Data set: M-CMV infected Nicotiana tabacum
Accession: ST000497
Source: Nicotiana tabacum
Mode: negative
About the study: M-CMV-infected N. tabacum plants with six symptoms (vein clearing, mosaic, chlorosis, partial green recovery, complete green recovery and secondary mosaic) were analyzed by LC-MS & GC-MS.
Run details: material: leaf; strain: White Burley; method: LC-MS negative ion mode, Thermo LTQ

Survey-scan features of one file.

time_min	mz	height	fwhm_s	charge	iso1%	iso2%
0.62	83.1	1.2e4	2	-	-	-
0.62	343.0	1.1e4	2	-	-	-
0.62	383.0	9.7e3	2	-	-	-
0.62	400.9	9.4e3	2	-	-	-
0.62	204.1	8.9e3	2	-	-	-
0.62	269.0	8.7e3	2	-	-	-
0.62	303.0	8.2e3	2	-	-	-
0.62	301.0	6.6e3	3	-	-	-
0.62	345.0	6.2e3	4	-	-	-
0.62	137.0	1.1e4	2	-	-	-
0.62	111.0	1.1e4	2	-	-	-
0.62	228.9	9.6e3	2	-	-	-
0.62	606.1	9.1e3	1	-	-	-
0.62	153.0	8.6e3	1	-	-	-
0.62	252.1	8.4e3	3	-	-	-
0.62	201.1	8.2e3	2	-	-	-
0.62	560.0	8.0e3	2	-	-	-
0.62	386.1	7.9e3	2	-	-	-
0.62	415.0	7.8e3	2	-	-	-
0.62	290.1	7.8e3	2	-	-	-
0.62	441.9	7.7e3	1	-	-	-
0.62	540.0	7.4e3	3	-	-	-
0.62	398.1	7.2e3	2	-	-	-
0.62	382.1	7.2e3	2	-	-	-
0.62	449.0	7.1e3	3	-	-	-
0.62	759.9	7.0e3	2	-	-	-
0.62	602.9	6.8e3	3	-	-	-
0.62	479.1	6.8e3	2	-	-	-
0.62	350.0	6.8e3	2	-	-	-
0.62	113.0	6.7e3	1	-	-	-
0.62	412.0	6.7e3	2	-	-	-
0.62	405.1	6.7e3	4	-	-	-
0.62	139.0	6.6e3	2	-	-	-
0.62	493.2	6.6e3	5	-	-	-
0.62	451.1	6.6e3	2	-	-	-
0.62	331.0	6.5e3	2	-	-	-
0.62	243.0	6.5e3	3	-	-	-
0.62	399.0	6.4e3	1	-	-	-
0.62	355.1	6.3e3	2	-	-	-
0.62	522.0	6.3e3	4	-	-	-
0.62	381.0	6.3e3	2	-	-	-
0.62	450.1	6.2e3	2	-	-	-
0.62	337.0	6.2e3	2	-	-	-
0.62	378.1	6.1e3	3	-	-	-
0.62	462.9	6.1e3	2	-	-	-
0.62	400.0	6.1e3	2	-	-	-
0.62	508.8	6.1e3	3	-	-	-
0.62	530.1	6.0e3	3	-	-	-
0.62	356.1	6.0e3	2	-	-	-
0.62	384.0	6.0e3	2	-	-	-
0.62	220.0	5.9e3	2	-	-	-
0.63	183.0	2.3e4	2	-	-	-
0.63	167.0	2.2e4	2	-	-	-
0.63	199.0	1.4e4	2	-	-	-
0.63	254.0	1.3e4	2	-	-	-
0.63	224.9	1.1e4	2	-	-	-
0.63	197.9	1.0e4	2	-	-	-
0.63	139.9	9.3e3	2	-	-	-
0.63	268.0	8.7e3	2	-	-	-
0.63	120.0	8.6e3	3	-	-	-
0.63	156.0	7.4e3	2	-	-	-
0.63	285.0	6.9e3	2	-	-	-
0.63	282.9	6.7e3	2	-	-	-
0.63	169.0	6.4e3	2	-	-	-
0.63	300.1	6.3e3	2	-	-	-
0.63	480.1	6.1e3	2	-	-	-
0.63	281.1	6.0e3	2	-	-	-
0.64	124.9	6.6e5	3	-	-	-
0.64	210.0	1.8e5	2	1	15	16
0.64	225.9	4.0e4	2	-	-	-
0.64	136.0	3.5e4	2	-	-	-
0.64	98.0	3.5e4	3	-	-	-
0.64	194.0	2.1e4	3	-	-	-
0.64	138.0	2.1e4	2	-	-	-
0.64	236.0	1.1e4	2	-	-	-
0.64	279.0	1.0e4	3	-	-	-
0.64	127.0	9.0e3	3	-	-	-
0.64	100.0	9.0e3	3	-	-	-
0.64	238.9	8.7e3	2	-	-	-
0.64	205.0	7.1e3	3	-	-	-
0.64	295.1	6.8e3	2	-	-	-
0.64	529.1	6.7e3	3	-	-	-
0.64	130.1	6.3e3	3	-	-	-
0.64	396.0	6.1e3	4	-	-	-
0.64	162.9	3.1e5	2	1	5	14
0.64	262.9	3.7e4	3	-	-	-
0.64	236.9	1.4e4	2	-	-	-
0.64	465.0	1.2e4	3	-	-	-
0.64	337.9	8.1e3	3	-	-	-
0.65	161.9	1.1e5	2	-	-	-
0.65	263.8	6.1e4	2	1	12	21
0.65	364.9	3.1e4	2	-	-	-
0.65	465.8	2.4e4	2	1	23	-
0.65	261.9	2.4e4	2	-	-	-
0.65	108.0	2.0e4	3	-	-	-
0.65	566.8	1.2e4	2	-	-	-
0.65	768.7	1.0e4	1	-	-	-
0.65	667.9	9.3e3	3	1	62	-
0.65	549.0	8.0e3	3	-	-	-
0.65	467.9	7.4e3	2	-	-	-
0.65	309.1	6.9e3	5	-	-	-
0.65	736.8	6.9e3	2	-	-	-
0.65	770.3	6.6e3	3	-	-	-
0.65	670.0	6.1e3	4	-	-	-
0.65	750.8	6.1e3	4	-	-	-
0.66	124.0	7.9e5	3	-	-	-
0.66	208.0	8.8e4	2	-	-	-
0.66	131.0	8.2e4	4	-	-	-
0.66	246.0	5.4e4	2	1	12	-
0.66	245.1	3.6e4	2	-	-	-
0.66	347.0	1.3e4	3	-	-	-
0.66	126.0	1.3e4	4	-	-	-
0.66	260.9	1.0e4	3	-	-	-
0.66	218.9	9.4e3	11	-	-	-
0.66	712.8	7.6e3	3	-	-	-
0.66	448.0	7.2e3	2	-	-	-
0.66	954.9	6.2e3	3	-	-	-
0.66	284.0	6.1e3	4	-	-	-
0.66	715.0	6.0e3	3	-	-	-
0.67	249.1	2.2e5	2	1	7	4
0.67	248.1	3.1e4	2	-	-	-
0.67	181.1	2.9e4	3	-	-	-
0.67	291.1	2.1e4	2	-	-	-
0.67	315.1	1.3e4	2	-	-	-
0.67	287.0	1.1e4	2	-	-	-
0.67	410.0	1.1e4	3	-	-	-
0.67	513.1	1.1e4	2	-	-	-
0.67	501.9	6.9e3	3	-	-	-
0.67	145.1	5.0e5	2	1	8	-
0.67	222.1	6.7e4	3	-	-	-
0.67	118.1	6.1e4	2	-	-	-
0.67	329.2	4.2e4	2	-	-	-
0.67	370.1	3.4e4	2	1	34	-
0.67	318.2	3.0e4	2	-	-	-
0.67	224.1	2.9e4	3	-	-	-
0.67	372.1	2.6e4	3	-	-	-
0.67	232.1	2.5e4	4	-	-	-
0.67	557.0	1.7e4	2	-	-	-
0.67	516.1	1.6e4	2	1	39	15
0.67	459.3	1.5e4	3	1	39	-
0.67	475.3	1.4e4	2	1	34	25
0.67	221.1	1.4e4	3	-	-	-
0.67	515.1	1.3e4	3	-	-	-
0.67	369.1	1.3e4	3	-	-	-
0.67	700.1	8.8e3	2	-	-	-
0.67	499.1	7.5e3	3	-	-	-
0.67	554.0	7.1e3	3	-	-	-
0.67	317.4	7.0e3	2	-	-	-
0.67	461.3	7.0e3	2	-	-	-
0.67	285.2	6.9e3	8	-	-	-
0.67	556.0	6.7e3	3	-	-	-
0.67	116.3	6.6e3	3	-	-	-
0.67	313.2	6.1e3	2	-	-	-
0.67	356.1	6.1e3	3	-	-	-
0.67	376.2	5.9e3	2	-	-	-
0.68	186.1	6.5e5	2	1	7	4
0.68	185.2	1.6e5	3	-	-	-
0.68	332.2	1.6e5	2	1	22	8
0.68	191.0	9.7e4	3	1	10	-
0.68	373.1	8.2e4	2	1	25	9
0.68	331.3	4.9e4	2	-	-	-
0.68	325.1	4.4e4	2	1	17	-
0.68	105.1	2.4e4	3	1	10	-
0.68	167.2	2.2e4	3	-	-	-
0.68	184.2	1.9e4	3	-	-	-
0.68	411.1	1.8e4	3	-	-	-
0.68	305.2	1.5e4	2	-	-	-
0.68	168.2	1.4e4	3	-	-	-
0.68	319.1	1.2e4	2	-	-	-
0.68	487.3	1.1e4	4	1	40	-
0.68	500.2	1.0e4	2	-	-	-
0.68	217.1	9.9e3	3	-	-	-
0.68	104.1	9.8e3	3	-	-	-
0.68	122.1	9.5e3	4	-	-	-
0.68	230.1	9.0e3	4	-	-	-
0.68	304.4	8.7e3	2	-	-	-
0.68	354.2	8.6e3	2	-	-	-
0.68	311.0	7.9e3	6	-	-	-
0.68	506.0	7.2e3	2	-	-	-
0.68	538.1	6.1e3	3	-	-	-
0.68	166.1	6.1e3	7	-	-	-
0.68	307.2	6.1e3	4	-	-	-
0.68	357.1	6.0e3	4	-	-	-
0.69	179.0	3.3e5	2	1	8	-
0.69	366.1	4.2e4	2	1	29	-
0.69	173.2	4.1e4	2	1	19	-
0.69	215.1	2.3e4	3	-	-	-
0.69	157.1	2.2e4	3	-	-	-
0.69	286.0	1.7e4	3	-	-	-
0.69	341.2	1.5e4	3	-	-	-
0.69	360.1	1.4e4	2	-	-	-
0.69	404.0	1.2e4	3	-	-	-
0.69	363.0	1.1e4	6	-	-	-
0.69	117.1	1.0e4	7	-	-	-
0.69	359.1	9.9e3	3	-	-	-
0.69	353.1	8.8e3	2	-	-	-
0.69	102.1	8.8e3	7	-	-	-
0.69	233.2	7.0e3	3	-	-	-
0.69	579.3	6.1e3	3	-	-	-
0.69	242.0	4.8e4	3	-	-	-
0.69	133.0	2.6e4	8	-	-	-
0.69	223.0	1.6e4	3	-	-	-
0.69	225.0	1.2e4	3	-	-	-
0.69	88.1	7.9e3	11	-	-	-
0.69	143.1	7.9e3	4	-	-	-
0.69	151.1	6.5e3	6	-	-	-
0.70	87.0	2.6e4	4	-	-	-
0.70	278.9	1.2e4	4	-	-	-
0.70	164.1	1.1e4	3	-	-	-
0.71	149.1	1.7e4	6	-	-	-
0.72	128.0	2.3e4	2	-	-	-
0.72	364.1	2.1e4	2	-	-	-
0.72	129.0	8.5e3	13	-	-	-
0.72	368.2	7.6e3	5	-	-	-
0.73	135.0	6.1e4	4	-	-	-
0.73	154.1	3.7e4	2	1	13	-
0.73	119.0	1.6e4	20	-	-	-
0.73	121.0	1.0e4	217	-	-	-
0.73	137.0	8.5e3	6	-	-	-
0.73	103.1	7.8e3	6	-	-	-
0.73	134.2	6.1e3	6	-	-	-
0.73	153.0	6.1e3	4	-	-	-
0.73	160.9	9.6e4	8	-	-	-
0.73	91.0	3.3e4	4	-	-	-
0.73	355.1	1.1e4	3	-	-	-
0.73	254.1	6.9e3	5	-	-	-
0.73	260.1	6.6e3	6	-	-	-
0.74	114.1	2.7e4	2	-	-	-
0.74	260.7	2.3e4	7	1	15	-
0.74	189.1	1.4e4	2	-	-	-
0.74	162.9	1.3e4	11	-	-	-
0.74	360.4	6.6e3	6	-	-	-
0.76	415.2	3.2e4	3	1	21	-
0.76	453.2	8.5e3	3	1	36	-
0.76	259.0	6.5e3	3	-	-	-
0.76	253.1	1.8e4	3	-	-	-
0.77	160.3	1.3e4	3	-	-	-
0.78	158.1	1.0e4	3	-	-	-
0.79	284.1	8.0e3	4	-	-	-
0.80	188.0	1.8e4	3	-	-	-
0.81	236.6	7.3e3	16	1	20	-
0.82	222.6	4.6e4	21	-	-	-
0.82	173.1	2.0e4	3	-	-	-
0.83	341.1	6.9e4	2	1	14	5
0.83	422.9	7.4e3	2	-	-	-
0.83	363.0	7.3e3	2	-	-	-
0.87	116.0	3.2e4	2	-	-	-
0.88	310.9	5.9e3	3	-	-	-
0.90	260.0	8.8e3	2	-	-	-
0.90	303.9	7.9e3	2	1	18	-
0.95	329.1	1.1e4	2	1	20	-
1.02	197.0	1.5e4	2	-	-	-
1.02	395.1	1.4e4	2	1	13	10
1.05	253.0	6.3e3	3	-	-	-
1.07	151.0	3.6e5	2	1	6	5
1.07	208.9	1.6e4	3	1	21	20
1.07	312.6	1.3e4	2	1	14	9
1.07	268.7	1.1e4	2	1	13	-
1.07	343.0	8.8e3	2	1	28	-
1.08	148.1	7.7e3	2	-	-	-
1.14	122.1	1.1e4	3	-	-	-
1.16	100.0	1.5e4	3	-	-	-
1.16	144.0	9.9e3	4	-	-	-
1.16	330.1	7.4e3	3	1	24	8
1.18	218.0	2.4e5	2	1	9	6
1.18	246.9	2.3e4	2	1	12	-
1.18	123.0	2.2e4	39	-	-	-
1.19	180.0	1.9e4	5	-	-	-
1.20	168.0	4.6e4	2	1	10	-
1.24	150.0	1.1e4	4	-	-	-
1.24	187.1	1.1e4	2	-	-	-
1.25	242.1	8.3e3	3	1	22	-
1.28	244.0	1.3e4	2	1	17	9
1.33	130.0	3.8e4	2	-	-	-
1.34	329.0	6.8e3	1	1	19	-
1.35	98.2	6.3e3	5	-	-	-
1.37	315.1	2.7e4	2	1	16	5
1.37	243.0	3.6e5	2	1	10	2
1.37	487.0	2.6e4	2	1	25	6
1.37	304.8	1.7e4	1	-	-	-
1.37	111.0	9.6e3	3	-	-	-
1.37	342.8	8.5e3	3	1	13	14
1.37	286.8	6.2e3	3	-	-	-
1.38	133.0	6.4e5	2	1	6	-
1.38	306.0	3.1e4	3	1	19	9
1.38	377.1	1.2e4	2	1	18	6
1.38	279.0	1.1e4	2	1	14	25
1.38	191.0	7.3e3	2	-	-	-
1.40	130.1	7.7e4	2	1	9	-
1.42	355.1	1.0e4	2	1	16	-
1.43	218.1	6.9e4	2	1	12	2
1.43	236.9	1.2e4	3	1	16	-
1.45	243.0	3.7e4	2	1	11	7
1.45	346.1	2.1e4	1	1	15	-
1.47	216.0	1.5e4	2	-	-	-
1.47	166.0	8.8e3	3	-	-	-
1.51	285.2	9.0e3	3	1	27	-
1.54	501.2	6.5e3	2	1	24	11
1.55	372.1	8.6e3	1	1	18	12
1.58	386.2	1.1e4	2	1	21	-
1.59	282.1	1.8e4	1	-	-	-
1.59	207.0	5.9e3	3	1	15	-
1.60	134.0	3.4e5	2	1	8	-
1.60	197.0	3.4e4	2	1	11	-
1.60	299.1	1.5e4	1	1	22	-
1.60	355.1	7.2e3	2	1	23	-
1.61	293.2	9.1e3	2	1	14	-
1.63	260.9	1.0e4	2	1	16	22
1.63	232.1	7.9e3	2	1	22	8
1.66	446.2	9.1e3	2	1	26	-
1.67	293.1	1.9e4	2	1	16	-
1.67	357.1	1.1e4	1	1	18	-
1.70	146.0	6.1e3	33	-	-	-
1.71	136.0	2.3e4	3	-	-	-
1.76	372.1	7.7e3	2	-	-	-
1.76	385.1	7.2e3	1	1	21	-
1.81	307.1	1.1e4	2	1	10	4
1.81	251.1	1.1e4	2	1	13	11
1.88	355.0	8.5e3	1	1	15	-
1.91	172.1	2.0e5	2	1	10	1
1.91	171.1	8.9e4	2	-	-	-
1.92	170.1	6.3e4	2	-	-	-
1.92	169.1	2.1e4	2	-	-	-
1.94	164.0	1.6e5	2	1	15	-
1.95	337.1	5.0e4	2	1	16	4
1.96	398.8	6.9e3	1	-	-	-
2.11	129.0	8.2e3	11	-	-	-
2.16	625.4	2.1e4	3	-	-	-
2.17	208.1	1.5e6	2	1	13	2
2.17	417.1	2.6e5	2	1	24	6
2.17	627.0	1.4e4	3	1	50	3
2.17	253.9	1.3e4	2	-	-	-
2.17	664.5	1.2e4	2	1	36	7
2.17	648.4	9.9e3	2	1	44	29
2.18	207.1	1.3e5	2	-	-	-
2.18	415.4	1.2e4	1	-	-	-
2.18	206.3	7.5e3	4	-	-	-
2.19	203.1	6.8e4	2	1	12	2
2.26	222.7	6.5e3	17	-	-	-
2.27	351.2	6.0e3	2	1	18	-
2.31	337.1	7.3e3	2	1	18	-
2.34	307.1	6.3e3	2	1	16	9
2.35	279.0	6.9e3	3	1	17	-
2.41	299.1	1.5e4	2	1	19	-
2.44	337.2	4.4e4	2	1	15	3
2.47	421.1	1.0e4	2	1	19	11
2.48	92.3	1.0e4	25	-	-	-
2.50	351.1	3.1e4	2	1	17	3
2.53	352.8	1.0e4	1	1	15	-
2.53	191.0	7.8e3	2	1	21	-
2.58	126.1	2.8e4	2	1	16	-
2.64	371.2	1.2e4	2	1	16	-
2.66	354.8	1.0e4	2	-	-	-
2.66	191.0	7.1e3	2	1	21	-
2.69	319.0	1.9e4	2	1	15	-
2.79	472.4	6.6e3	2	1	25	9
2.81	164.0	1.7e4	3	-	-	-
2.83	146.0	6.7e3	44	-	-	-
2.84	203.0	5.9e3	3	1	20	-
2.84	171.1	1.1e4	7	-	-	-
2.92	396.3	1.2e4	3	-	-	-
2.93	198.1	1.9e6	2	1	12	-
2.93	200.0	5.8e5	2	1	9	1
2.93	398.9	8.4e4	2	1	24	-
2.93	419.2	1.1e4	2	1	29	-
2.93	421.2	9.7e3	2	1	16	13
2.93	634.3	9.2e3	2	1	30	-
2.93	636.2	8.5e3	2	1	49	-
2.93	618.2	6.2e3	2	1	61	-
2.93	261.0	6.1e3	2	-	-	-
2.93	243.9	6.0e3	2	-	-	-
2.94	396.9	1.5e5	2	1	30	-
2.94	401.1	3.8e4	2	1	20	6
2.94	600.1	1.6e4	2	1	32	-
2.94	92.3	1.1e4	10	-	-	-
2.94	259.7	8.6e3	2	-	-	-
2.94	620.2	7.9e3	2	1	37	-
2.94	282.0	7.0e3	3	-	-	-
2.94	468.0	2.6e4	1	1	26	-
2.95	269.0	3.0e4	2	1	15	7
2.96	702.3	2.3e4	2	1	39	8
2.98	681.1	3.5e4	2	1	32	8
3.04	255.1	2.3e4	2	1	16	-
3.05	188.9	3.8e4	2	1	11	-
3.05	190.9	2.8e4	2	1	9	21
3.05	215.1	1.5e4	2	1	13	-
3.05	92.4	1.1e4	3	-	-	-
3.08	385.2	9.7e3	3	-	-	-
3.10	702.3	1.5e4	2	1	37	8
3.13	431.0	7.1e3	2	1	29	-
3.14	387.1	1.5e4	2	1	22	6
3.18	242.0	4.9e5	2	1	6	-
3.18	243.9	4.5e5	2	1	11	1
3.18	486.8	4.0e4	2	1	33	-
3.18	484.7	2.4e4	2	-	-	-
3.18	488.8	2.1e4	2	1	20	4
3.18	486.1	1.5e4	2	-	-	-
3.18	509.0	7.9e3	2	-	-	-
3.25	535.2	2.0e4	4	1	30	6
3.25	92.4	1.0e4	10	-	-	-
